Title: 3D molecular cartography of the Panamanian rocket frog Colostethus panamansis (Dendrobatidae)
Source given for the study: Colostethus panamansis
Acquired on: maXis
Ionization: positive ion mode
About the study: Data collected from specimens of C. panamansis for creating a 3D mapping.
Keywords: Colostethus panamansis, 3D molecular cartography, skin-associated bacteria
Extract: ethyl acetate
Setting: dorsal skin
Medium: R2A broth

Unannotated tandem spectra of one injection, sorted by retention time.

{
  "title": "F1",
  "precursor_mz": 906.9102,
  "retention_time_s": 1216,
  "mz_array": [158.979, 226.972, 227.978, 294.965, 362.961, 430.955, 431.955, 498.947, 566.951, 634.941],
  "intensity_array": [7, 100, 6, 9, 48, 48, 5, 17, 11, 4]
}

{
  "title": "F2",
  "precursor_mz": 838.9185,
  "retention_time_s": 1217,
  "mz_array": [158.978, 216.942, 226.972, 227.973, 294.966, 362.962, 363.967, 430.954, 498.953, 566.938],
  "intensity_array": [10, 2, 100, 4, 7, 29, 4, 31, 7, 3]
}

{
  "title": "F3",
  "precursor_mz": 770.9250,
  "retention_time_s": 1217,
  "mz_array": [158.980, 226.972, 227.973, 294.966, 362.959, 363.961, 364.971, 430.954, 498.943, 566.948],
  "intensity_array": [16, 100, 4, 8, 24, 4, 2, 13, 2, 2]
}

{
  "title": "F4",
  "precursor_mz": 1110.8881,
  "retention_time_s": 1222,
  "mz_array": [158.980, 226.972, 242.944, 362.961, 430.956, 498.945, 566.942, 634.941, 702.925, 770.921],
  "intensity_array": [18, 100, 16, 38, 89, 58, 58, 28, 31, 17]
}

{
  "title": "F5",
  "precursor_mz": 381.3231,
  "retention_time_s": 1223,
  "mz_array": [126.101, 225.176, 234.136, 236.152, 263.168, 279.192, 291.196, 336.260, 337.261, 381.323],
  "intensity_array": [18, 12, 27, 10, 11, 25, 54, 82, 21, 100]
}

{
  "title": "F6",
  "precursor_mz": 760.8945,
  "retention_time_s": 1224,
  "mz_array": [158.977, 186.014, 216.944, 218.940, 226.972, 352.931, 354.925, 362.963, 420.920, 430.943],
  "intensity_array": [18, 7, 50, 23, 100, 24, 10, 14, 33, 14]
}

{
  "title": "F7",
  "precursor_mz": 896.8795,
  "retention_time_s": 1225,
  "mz_array": [140.082, 158.978, 216.944, 226.974, 352.928, 362.956, 420.926, 430.950, 556.901, 760.560],
  "intensity_array": [19, 14, 38, 100, 34, 21, 38, 17, 16, 20]
}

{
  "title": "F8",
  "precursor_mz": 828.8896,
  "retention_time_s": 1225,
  "mz_array": [158.980, 216.942, 218.943, 226.974, 352.938, 354.924, 420.930, 422.920, 430.960, 760.555],
  "intensity_array": [30, 60, 16, 100, 29, 19, 21, 21, 19, 21]
}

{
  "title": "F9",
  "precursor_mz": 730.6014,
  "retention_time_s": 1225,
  "mz_array": [151.157, 226.969, 242.945, 265.285, 294.298, 325.299, 339.316, 589.571, 590.578, 591.561],
  "intensity_array": [5, 20, 5, 7, 12, 10, 5, 100, 55, 10]
}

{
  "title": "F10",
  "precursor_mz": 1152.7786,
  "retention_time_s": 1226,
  "mz_array": [140.080, 226.972, 352.930, 404.959, 658.866, 740.466, 749.544, 898.279, 1021.645, 1152.785],
  "intensity_array": [6, 17, 3, 3, 3, 3, 3, 3, 3, 100]
}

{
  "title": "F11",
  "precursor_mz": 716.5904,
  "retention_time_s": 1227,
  "mz_array": [120.979, 237.242, 242.946, 265.282, 550.539, 575.560, 576.561, 577.567, 578.579, 713.551],
  "intensity_array": [11, 11, 24, 14, 15, 100, 82, 54, 21, 11]
}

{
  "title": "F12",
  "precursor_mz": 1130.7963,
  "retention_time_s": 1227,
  "mz_array": [226.972, 413.300, 581.412, 582.405, 599.422, 712.516, 713.508, 781.550, 894.643, 895.640],
  "intensity_array": [42, 39, 93, 71, 75, 100, 38, 60, 56, 40]
}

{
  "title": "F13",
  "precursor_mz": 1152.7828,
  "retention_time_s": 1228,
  "mz_array": [140.083, 216.944, 226.973, 268.965, 362.958, 450.235, 849.075, 1039.685, 1149.765, 1152.788],
  "intensity_array": [3, 2, 5, 2, 2, 2, 2, 2, 2, 100]
}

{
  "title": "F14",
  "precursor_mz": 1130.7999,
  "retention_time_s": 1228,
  "mz_array": [500.341, 581.408, 599.423, 600.434, 712.517, 781.539, 799.554, 800.549, 894.631, 895.649],
  "intensity_array": [20, 87, 75, 21, 100, 32, 23, 19, 63, 31]
}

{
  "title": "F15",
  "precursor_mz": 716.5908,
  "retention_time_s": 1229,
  "mz_array": [164.023, 247.267, 265.280, 280.289, 311.287, 321.307, 575.556, 576.561, 577.567, 578.578],
  "intensity_array": [7, 6, 9, 11, 5, 7, 100, 65, 40, 11]
}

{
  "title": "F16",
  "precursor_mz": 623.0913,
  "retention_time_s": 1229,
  "mz_array": [394.006, 414.022, 416.011, 456.027, 476.042, 478.034, 540.059, 541.060, 558.070, 623.089],
  "intensity_array": [21, 10, 10, 12, 19, 41, 84, 14, 26, 100]
}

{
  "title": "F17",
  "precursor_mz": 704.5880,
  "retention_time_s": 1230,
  "mz_array": [121.110, 158.978, 239.256, 294.305, 313.307, 549.531, 563.556, 564.561, 565.558, 693.252],
  "intensity_array": [6, 8, 6, 18, 9, 6, 100, 44, 12, 5]
}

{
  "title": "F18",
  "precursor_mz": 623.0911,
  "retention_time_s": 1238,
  "mz_array": [331.984, 394.008, 414.017, 416.012, 456.029, 476.038, 478.035, 540.058, 558.071, 623.090],
  "intensity_array": [14, 23, 17, 16, 19, 20, 34, 93, 31, 100]
}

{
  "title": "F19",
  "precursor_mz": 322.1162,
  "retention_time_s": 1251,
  "mz_array": [152.071, 160.127, 214.957, 220.185, 254.991, 259.055, 286.076, 287.075, 295.975, 314.941],
  "intensity_array": [100, 8, 8, 11, 13, 7, 7, 8, 8, 9]
}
